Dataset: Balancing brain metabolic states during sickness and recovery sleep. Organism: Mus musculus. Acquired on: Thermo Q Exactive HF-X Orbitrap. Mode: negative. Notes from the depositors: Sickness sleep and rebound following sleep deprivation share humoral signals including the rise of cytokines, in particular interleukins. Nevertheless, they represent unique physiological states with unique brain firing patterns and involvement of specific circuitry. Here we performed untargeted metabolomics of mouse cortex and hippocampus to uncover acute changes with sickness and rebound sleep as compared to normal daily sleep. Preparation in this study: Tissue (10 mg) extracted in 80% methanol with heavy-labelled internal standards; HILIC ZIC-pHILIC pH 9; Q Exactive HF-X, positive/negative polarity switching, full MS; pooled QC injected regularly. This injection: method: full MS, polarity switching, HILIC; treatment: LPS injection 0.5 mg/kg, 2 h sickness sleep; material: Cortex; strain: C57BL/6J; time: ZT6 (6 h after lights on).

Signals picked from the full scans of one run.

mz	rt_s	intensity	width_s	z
80.9632	652	6.6e5	18	-
205.9133	652	6.6e5	9	-
412.8337	652	5.8e5	9	-
352.8425	652	4.0e5	17	-
105.0192	652	2.9e5	7	-
87.7311	653	4.5e6	16	-
95.9799	653	4.4e6	16	-
173.9489	653	3.6e6	16	-
87.7320	653	3.5e6	16	-
185.9413	653	3.4e6	9	-
138.9354	653	1.9e6	17	-
216.9340	653	1.4e6	17	-
967.2972	653	7.0e5	13	-
131.7239	653	6.3e5	17	-
238.9297	653	4.9e5	12	-
174.9491	654	3.8e6	9	-
174.9431	654	3.6e6	8	-
174.9986	654	2.4e6	9	-
156.9511	654	1.9e6	7	-
156.9347	654	9.1e5	10	-
406.8400	654	6.9e5	16	-
156.9815	654	6.3e5	12	-
156.3750	654	4.4e5	16	-
550.8422	655	1.4e6	14	-
350.9761	655	1.3e6	16	-
215.9373	655	1.2e6	25	-
196.9148	655	6.1e5	16	-
156.9362	655	5.4e5	18	-
155.9383	655	4.0e5	11	-
156.9295	656	3.7e6	16	-
174.9149	656	1.7e6	10	-
350.8646	656	1.4e6	19	-
76.9791	656	4.3e5	11	-
227.2015	656	4.0e5	55	-
220.1467	657	9.0e5	81	-
80.9746	657	6.2e5	97	-
158.1265	657	5.7e5	81	-
94.9830	657	5.5e5	16	-
165.0192	657	5.0e5	17	-
94.9980	657	4.5e5	16	-
156.0303	657	3.4e5	32	-
350.9103	659	3.0e6	9	-
174.9660	659	2.5e6	4	-
174.9479	659	2.3e6	12	-
174.9441	659	2.2e6	9	-
86.9813	659	1.8e6	9	-
286.8965	659	8.6e5	16	-
156.9574	659	5.4e5	11	-
74.9906	659	4.7e5	9	-
386.8578	659	2.9e5	9	-
156.9101	660	4.9e5	20	-
448.8971	661	2.9e5	63	-
878.8138	662	3.4e6	45	-
174.9173	662	8.2e5	14	-
76.9699	662	4.8e5	10	-
107.9633	662	4.5e5	8	-
96.9773	662	2.9e5	39	-
116.0796	663	3.6e5	58	-
238.9345	663	3.0e5	18	-
144.1109	664	3.8e5	83	-
173.0091	665	2.1e6	8	-
88.9879	665	1.4e6	10	-
234.9357	665	8.1e5	12	-
116.9642	665	4.6e5	13	-
135.9450	665	4.6e5	12	-
138.9705	666	4.2e6	4	-
129.0192	666	1.1e6	9	-
879.8159	666	4.0e5	19	-
85.0294	667	5.4e5	18	-
890.7889	667	3.8e5	10	-
156.9820	667	3.0e5	35	-
75.0087	667	2.7e5	8	-
93.0345	669	4.1e6	7	-
139.0229	669	2.8e5	15	-
143.1076	670	3.1e6	13	-
132.0301	670	5.7e5	184	-
273.9233	670	5.4e5	10	-
879.3153	670	4.0e5	28	-
121.0294	671	4.1e6	4	-
448.8880	671	2.4e6	12	-
216.9253	671	6.0e5	9	-
68.2319	671	4.1e5	13	-
96.9695	672	4.3e6	30	-
98.9558	672	6.3e5	10	-
254.9135	672	4.0e5	9	-
967.7971	672	3.1e5	19	-
196.9232	673	4.1e5	8	-
264.1603	673	3.5e5	23	-
68.2324	673	3.4e5	11	-
174.9619	674	4.2e6	9	-
275.0173	674	9.4e5	10	-
116.9284	674	3.9e5	15	-
482.9610	674	3.1e5	8	-
403.8319	675	1.0e6	6	-
101.0243	675	8.6e5	257	-
450.9811	675	6.1e5	9	-
272.8875	675	5.1e5	22	-
276.8802	675	2.7e5	16	-
191.0193	676	1.2e6	7	-
234.9357	676	7.9e5	84	-
